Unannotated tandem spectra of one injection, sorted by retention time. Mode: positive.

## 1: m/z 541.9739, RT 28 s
541.9733 6
520.3181 8
519.3149 26
492.3240 5
491.3213 14
489.3024 7
488.8002 15
474.2957 7
422.2626 5
382.2566 9
365.2276 7
351.2347 7
332.1456 13
323.1471 5
308.6863 7
271.1861 7
266.1265 9
254.1588 8
251.1559 14
246.1656 9
246.1172 12
245.1131 100
238.1673 5
237.1344 5
232.1251 5
231.1238 32
226.1552 4
186.0893 5
185.0922 5
183.1494 7
157.0997 12
155.0930 7
129.1021 7
112.0873 5
110.0719 28
70.0667 12

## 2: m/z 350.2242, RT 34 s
325.2243 13
301.1901 5
300.6895 10
299.1690 4
291.6873 4
277.1551 6
276.1547 21
259.1280 10
256.1587 7
249.1425 4
238.1572 5
232.1179 6
231.1241 23
228.1707 8
227.1603 7
226.1543 16
210.1636 5
196.0628 5
188.0681 40
183.1485 7
166.0881 4
155.0956 9
143.1172 6
130.1048 11
130.0513 5
129.1024 100
120.0825 9
110.0722 30
86.0976 7
84.0807 27
70.0680 7

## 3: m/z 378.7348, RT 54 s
325.2240 10
301.1932 3
300.6922 7
295.1452 6
277.1612 3
276.1552 12
259.1237 3
256.1657 4
231.1258 6
228.1703 7
227.1611 3
227.0798 4
226.1526 12
212.0951 5
210.1613 4
210.0588 4
209.0606 3
188.1111 3
183.1460 4
181.0603 4
166.0861 4
157.0974 4
148.0617 3
139.0879 3
139.0495 5
130.1048 8
130.0503 4
129.1022 100
110.0713 5
102.0563 5
87.0561 3
84.0815 7
84.0465 5
72.0825 8
70.0674 4

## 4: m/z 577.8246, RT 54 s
577.8234 35
569.8234 4
569.3215 6
565.3232 3
564.3339 4
547.3026 4
536.3298 5
509.7962 6
509.2966 10
459.2916 3
458.2924 9
456.7627 7
456.2640 7
447.7543 3
442.2698 6
436.2401 5
406.2195 3
400.2251 4
348.2023 7
339.2451 5
330.1964 8
294.1470 3
266.1250 5
245.1304 11
244.1292 100
235.1186 18
231.1252 7
227.1045 9
211.1454 4
183.1498 7
147.0770 28
130.0524 3
111.0750 3
110.0719 49
70.0670 3

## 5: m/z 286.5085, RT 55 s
240.1333 4
228.1719 3
183.1497 5
130.1049 8
129.1025 100
120.0664 4
110.0720 8
84.0819 34
84.0459 4
72.0828 12
70.0669 11

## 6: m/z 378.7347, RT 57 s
375.2263 4
325.2254 9
300.6911 9
276.1553 19
259.1293 5
256.1655 6
228.1718 5
226.1549 17
183.1481 3
148.0613 3
130.1054 7
129.1028 100
84.0820 11
72.0833 5
70.0671 4

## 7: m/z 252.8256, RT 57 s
183.1497 9
138.1273 4
130.1047 4
129.1026 100
127.0871 3
84.0821 48
72.0826 18
70.0673 15

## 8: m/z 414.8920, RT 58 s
399.7228 4
331.1916 3
330.1936 12
323.1547 3
302.1989 4
266.1244 6
245.1136 18
235.1196 18
232.1278 3
231.1244 17
227.1035 4
186.0866 3
183.1497 10
168.0760 4
155.0937 6
143.1175 3
129.1028 8
111.0749 8
110.0723 100
101.0723 5
86.0985 4
84.0452 4
70.0676 9

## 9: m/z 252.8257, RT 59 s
183.1492 8
148.0631 4
138.1290 5
130.1062 6
130.0488 6
129.1026 100
110.0711 4
84.0818 43
72.0826 14
70.0675 14

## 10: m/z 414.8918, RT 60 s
399.7271 3
373.7338 3
331.1940 3
330.1931 11
323.1451 4
302.1957 4
266.1240 7
245.1138 15
235.1189 15
231.1246 24
227.1012 4
211.1441 5
186.0882 4
183.1483 12
155.0919 7
143.1182 5
138.0667 3
129.1027 10
111.0749 6
110.0719 100
101.0718 4
86.0973 5
84.0815 3
84.0449 3
70.0663 12

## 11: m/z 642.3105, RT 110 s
642.3128 26
414.2078 12
413.2032 52
386.2131 5
385.2104 23
315.1374 17
314.1352 100
296.1196 9
230.1149 85
230.0813 7
229.1164 7
227.1066 6
201.1253 5
185.0921 34
183.1107 5
167.0826 4
157.0972 16
102.0546 5

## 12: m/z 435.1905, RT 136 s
433.2437 9
339.1290 22
336.1881 7
321.1223 25
319.1009 10
303.1128 16
301.0789 5
294.1296 6
293.1287 85
275.1162 13
257.1062 7
255.0849 17
253.0583 8
247.1211 37
246.0811 6
243.0769 14
235.0482 9
229.1093 7
225.0632 60
207.0539 100
198.0530 8
189.0429 48
179.0587 52
171.0330 22
161.0479 63
143.0387 13

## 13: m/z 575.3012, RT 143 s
470.2664 8
453.2346 5
445.2009 5
442.2691 6
428.2164 25
426.2434 5
425.2413 13
358.1815 19
357.1767 100
348.1790 7
341.1559 4
340.1488 21
339.1671 6
331.1628 14
329.1816 9
312.1549 7
245.1259 14
245.0958 7
244.0930 40
243.1349 11
229.1376 11
228.1336 70
226.1173 7
226.0838 10
225.1236 5
219.1371 6
217.1340 10
216.0978 17
215.1385 15
211.1072 17
200.1397 13
197.1292 6
183.1104 10
120.0799 5
106.0523 4
86.0981 27

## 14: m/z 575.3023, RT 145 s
470.2601 11
429.2144 5
428.2161 17
425.2379 9
358.1798 20
357.1779 100
348.1778 5
341.1566 4
340.1498 20
339.1694 5
331.1610 12
330.1690 4
329.1818 9
313.1564 4
312.1563 9
245.1301 10
245.0945 5
244.0925 43
243.1344 9
229.1385 8
228.1343 66
226.1219 4
226.0819 7
225.1246 5
219.1354 4
218.1385 4
217.1342 10
216.0966 14
215.1385 17
211.1093 13
200.1404 15
197.1289 11
185.0572 4
183.1133 10
120.0784 4
86.0975 18

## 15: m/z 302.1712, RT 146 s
260.1965 10
258.1435 6
243.1734 7
240.1338 13
187.1093 13
152.0728 10
142.0881 28
139.0867 6
130.1080 9
129.1018 100
127.0861 17
86.0978 7
85.0445 6
84.0825 36

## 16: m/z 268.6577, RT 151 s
240.1337 5
139.0878 4
130.1043 8
129.1022 100
120.0812 12
86.0978 19
84.0820 48
84.0456 7

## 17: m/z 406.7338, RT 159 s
405.2154 8
367.1374 5
365.1911 10
339.1394 8
321.1377 5
294.1832 7
253.1759 6
252.1538 6
252.1091 11
251.1531 22
246.1603 6
244.1303 8
241.1278 6
240.1346 18
235.0841 5
234.1247 13
231.1243 22
227.1028 7
223.1541 8
223.1318 5
222.1270 4
213.1219 6
195.1084 8
183.1488 6
166.0616 17
157.1115 4
147.0777 10
141.0732 4
139.0833 7
130.0506 6
129.1022 100
120.0824 6
110.0718 39
86.0976 8
84.0831 15
70.0666 7

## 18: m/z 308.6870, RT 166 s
260.1985 7
244.1294 6
244.0913 4
243.1692 5
231.1254 4
227.0872 5
226.1184 21
226.0816 9
209.0925 10
208.1031 5
199.0733 5
198.0886 12
184.1086 6
182.0697 4
181.0621 16
180.1082 4
154.0995 10
153.0687 4
147.1146 6
139.0856 6
139.0504 4
131.1165 3
130.1048 7
129.1025 100
110.0707 6
101.0702 6
86.0979 40
84.0816 42
84.0459 5
70.0658 4

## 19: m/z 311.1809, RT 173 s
286.1361 5
256.1681 3
241.1218 3
240.1357 10
238.1558 5
228.1703 8
226.1558 11
211.1462 5
210.1606 5
205.0974 5
195.1107 5
185.1296 6
185.0914 9
183.1505 7
183.1160 3
167.1196 4
150.0595 18
139.0882 6
138.1284 3
133.0312 10
130.1037 5
130.0887 4
129.1021 100
112.0766 4
111.0918 4
110.0734 4
104.0538 6
85.0852 4
84.0816 37
84.0457 5
72.0822 14
70.0678 9

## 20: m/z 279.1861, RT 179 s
256.1653 8
230.1514 11
212.1396 4
210.1600 9
195.1123 3
183.1489 6
152.1429 3
139.0884 3
130.1050 7
129.1024 100
116.0707 31
86.0984 6
84.0823 29
72.0824 3
70.0676 11

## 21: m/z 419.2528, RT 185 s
414.2376 4
386.2265 5
369.7277 7
357.2095 5
344.1270 5
343.2367 4
342.2076 4
341.1845 4
325.2245 13
258.1442 6
256.1652 6
245.1688 9
244.1644 67
240.1328 9
238.1541 5
233.0970 7
231.0974 5
228.1696 7
227.1563 6
226.1547 35
213.0882 7
210.1601 5
209.1293 5
205.0997 8
203.1209 4
185.1295 4
183.1490 10
167.1175 4
157.0970 6
147.1124 26
130.0869 14
129.1023 100
104.0538 6
84.0821 26
72.0822 13
70.0667 19

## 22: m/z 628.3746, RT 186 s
628.3715 69
625.0360 5
589.2975 12
579.8460 8
579.3405 23
578.8404 26
561.3085 4
531.3167 5
530.8136 4
530.3171 7
490.2358 4
457.2609 7
424.2882 13
397.2090 4
370.2307 4
369.7263 5
369.2162 5
362.1338 6
326.2245 5
325.2216 20
286.1389 5
245.1690 19
244.1651 100
230.1137 21
227.1529 7
227.1398 6
226.1555 41
197.1287 10
183.1510 7
169.1329 15
147.1110 13
130.0854 7
129.1021 31
101.1079 4
84.0815 5
70.0645 4

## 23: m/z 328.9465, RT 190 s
325.2216 4
256.1636 4
244.1644 22
240.1337 5
238.1551 3
226.1548 15
210.1590 5
205.0994 4
195.1121 4
185.1295 3
183.1493 5
169.1331 8
167.1171 5
157.0968 5
147.1124 17
130.1039 9
130.0869 14
129.1021 100
104.0532 4
84.0822 24
72.0822 12
70.0666 16

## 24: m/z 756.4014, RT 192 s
756.4015 100
591.3232 2
513.2796 2
496.2761 3
495.2734 17
494.2708 65
467.2794 7
466.2762 28
449.2503 3
407.2396 6
401.1997 5
400.1970 20
383.1897 2
382.1871 11
381.1876 5
379.2443 3
364.1733 3
357.2133 5
351.2487 2
340.2024 2
339.2023 13
336.1667 2
264.1407 2
263.1382 15
251.1483 5
244.1283 6
235.1189 6
226.1178 3
223.1556 3
129.1016 2
110.0715 9

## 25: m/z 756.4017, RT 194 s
756.3997 100
591.3229 3
496.2759 5
495.2716 21
494.2700 74
477.2397 2
476.2596 2
467.2786 12
466.2763 38
449.2508 3
442.7358 3
434.2195 6
407.2407 8
401.1974 5
400.1959 23
382.1870 13
381.1848 7
379.2443 5
364.1751 4
357.2124 7
351.2536 3
340.2018 4
339.2006 14
336.1610 3
329.2196 3
264.1378 3
263.1377 19
251.1513 8
244.1277 11
235.1207 5
234.1236 2
226.1178 5
223.1526 4
110.0715 17

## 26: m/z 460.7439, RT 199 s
458.3124 4
453.2131 4
411.7129 5
411.2063 10
373.6940 4
373.1869 5
356.1559 11
345.2210 6
303.1486 8
251.1102 5
247.1468 5
246.1436 21
230.1184 6
229.1157 11
226.1255 4
217.1178 7
217.0795 4
213.1595 60
195.1148 4
186.1691 14
185.1644 100
185.0953 6
183.1091 4
141.1039 5
136.0717 4
133.0606 49
129.1021 13
110.0732 7
86.0987 31
72.0828 7
70.0658 7

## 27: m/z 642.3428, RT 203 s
553.2997 5
454.2253 3
430.2557 6
429.2513 20
428.2485 100
425.2366 6
411.2226 8
397.2426 3
341.2020 3
340.2047 11
339.1999 50
331.1952 12
314.1713 4
313.1562 6
312.1537 33
311.2067 4
242.1482 7
230.1139 4
228.1698 7
219.1155 6
218.1128 65
215.1011 11
212.1474 5
211.1428 38
202.0923 4
201.0866 37
200.1029 42
187.1078 18
184.1529 6
183.1487 57
101.0722 6
70.0671 4

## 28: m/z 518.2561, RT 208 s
508.2852 6
491.2578 4
491.2208 3
470.2334 9
453.2062 9
412.2147 6
411.7117 19
411.2090 43
374.1886 4
373.6926 4
373.1812 9
360.1963 5
359.6948 10
356.1560 14
317.1526 3
314.1332 3
303.1519 7
296.1230 4
275.1472 4
269.1224 6
217.0804 8
215.1029 5
189.0864 6
188.1091 9
187.1070 100
185.0916 5
169.0969 5
157.0987 7
142.0862 21
136.0753 6
127.0856 10
112.0877 5
70.0669 10

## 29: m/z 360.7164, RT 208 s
330.2211 8
329.2159 30
311.2064 19
294.1772 5
281.1842 5
279.1327 16
270.1802 12
257.1661 6
256.1654 17
254.1472 12
239.1462 12
231.1516 5
230.1496 39
226.1522 6
213.1250 8
212.1378 9
210.1588 13
197.1630 6
185.1634 6
181.1333 8
169.1295 6
165.0549 7
155.0807 12
139.0865 5
137.0788 12
136.0752 59
130.1040 8
129.1026 100
127.0865 12
120.0793 7
120.0521 8
119.0480 10
112.0883 5
86.0975 6
84.0803 14
70.0665 27

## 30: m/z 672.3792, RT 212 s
672.3788 100
585.2651 3
575.3271 4
556.2889 2
540.2880 2
512.2946 3
457.2090 5
429.2511 7
428.2486 38
417.2116 2
411.2220 5
345.1266 2
344.1261 16
340.2028 3
339.2007 22
331.1967 3
302.1483 3
296.1679 4
256.1759 4
247.0733 12
245.1281 3
242.1470 2
239.1486 8
228.1696 4
219.0787 8
218.1128 24
217.1324 3
211.1431 14
201.0862 14
200.1023 13
184.1513 2
183.1485 21
171.0751 4
155.0815 4
101.0720 2
70.0666 2

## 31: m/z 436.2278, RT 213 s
436.2245 4
430.2421 7
367.2239 3
366.2065 4
312.1690 4
311.1685 18
303.1490 8
302.1477 57
293.1600 10
283.1740 4
263.1374 4
244.1272 5
240.1343 14
228.1345 7
226.1544 5
226.1190 4
224.1033 6
222.1238 6
219.1483 4
205.0967 8
188.0704 21
182.1277 4
175.1145 3
175.0903 3
159.0903 7
155.1167 4
147.0738 4
139.0847 5
130.1042 7
129.1018 100
120.0796 6
116.0716 3
101.1093 4
86.0960 4
84.0816 19
70.0667 9

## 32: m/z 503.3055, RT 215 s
453.2794 3
437.2550 4
436.2545 13
435.2681 7
434.2381 4
418.2431 4
408.2588 11
354.2123 3
337.1870 6
336.2015 8
323.2064 4
309.2081 6
245.1309 13
244.1278 100
227.1014 13
226.1536 5
209.0920 6
208.1071 12
181.0968 7
180.1119 4
169.1326 3
147.0758 41
130.0495 11
129.1016 15
70.0667 6

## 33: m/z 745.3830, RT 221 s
745.3825 46
742.3458 7
703.3459 6
702.3476 14
659.3297 4
517.2819 12
516.2777 43
499.2691 5
498.2684 12
497.2685 14
489.2869 10
489.2378 6
488.2832 41
471.2558 6
470.2739 6
440.2505 5
403.1934 9
369.2091 18
351.1995 5
341.2165 16
317.1802 4
306.1407 5
288.1306 6
268.1622 10
256.1245 4
245.1127 12
240.1686 23
240.0954 5
231.1145 13
230.1119 100
217.1343 4
213.1209 4
213.0865 6
183.1476 20
155.0800 18
120.0789 5

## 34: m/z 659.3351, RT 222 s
659.3352 4
560.2673 3
490.2338 6
489.2307 22
415.2314 4
392.1791 7
387.2366 5
268.1635 11
246.1154 13
245.1120 100
218.1353 3
217.1321 21
171.1120 4
70.0665 3

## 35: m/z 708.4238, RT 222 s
708.4233 22
593.3601 4
498.3166 5
497.3131 29
496.3097 97
479.3011 4
478.2996 12
469.3170 5
468.3148 17
399.2479 4
398.2449 23
397.2418 100
395.2629 10
379.2318 6
370.2505 4
369.2474 16
312.1899 9
300.1838 3
299.1769 10
298.1740 57
297.1974 3
296.1949 17
280.1642 6
214.1252 9
213.1220 80
199.1424 4
199.1061 13
197.1272 16
171.1116 5
169.1328 7

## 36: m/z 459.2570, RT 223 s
361.1923 22
360.1891 87
264.1402 18
263.1370 100
197.1267 23
195.1108 5
170.1357 4
169.1325 31
126.0538 8
98.0601 5
70.0664 12

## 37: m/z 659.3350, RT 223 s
659.3354 4
560.2670 3
490.2346 6
489.2307 21
415.2312 4
392.1790 7
387.2363 4
268.1636 11
246.1155 13
245.1120 100
218.1355 3
217.1321 22
171.1118 4
70.0663 3

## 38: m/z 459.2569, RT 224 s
459.2570 3
361.1922 19
360.1889 78
264.1401 16
263.1369 100
197.1272 20
195.1118 4
170.1354 3
169.1324 32
126.0543 9
98.0601 5
70.0665 11

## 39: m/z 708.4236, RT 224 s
708.4241 21
498.3146 4
497.3129 28
496.3087 100
479.3023 3
478.2985 11
469.3211 5
468.3145 18
399.2463 3
398.2450 22
397.2414 95
395.2625 12
379.2307 6
370.2498 3
369.2457 15
312.1895 10
299.1764 8
298.1737 54
297.1986 3
296.1940 17
280.1636 7
214.1245 10
213.1219 81
199.1423 4
199.1072 10
197.1273 13
171.1096 4
169.1326 7

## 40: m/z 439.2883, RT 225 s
439.2880 3
327.2078 16
326.2050 91
230.1557 13
229.1530 100
211.1425 17
195.1101 4
183.1478 22
126.0542 9
98.0593 6
86.0974 7
70.0665 9

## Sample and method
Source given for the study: food metagenome
Instrument: maXis
Study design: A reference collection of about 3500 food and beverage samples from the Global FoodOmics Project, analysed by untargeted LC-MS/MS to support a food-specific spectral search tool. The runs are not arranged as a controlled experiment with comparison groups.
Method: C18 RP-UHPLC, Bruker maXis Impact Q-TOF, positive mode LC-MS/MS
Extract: ethanol
Material: food and beverage
Project: Global Foodomics dataset 3500
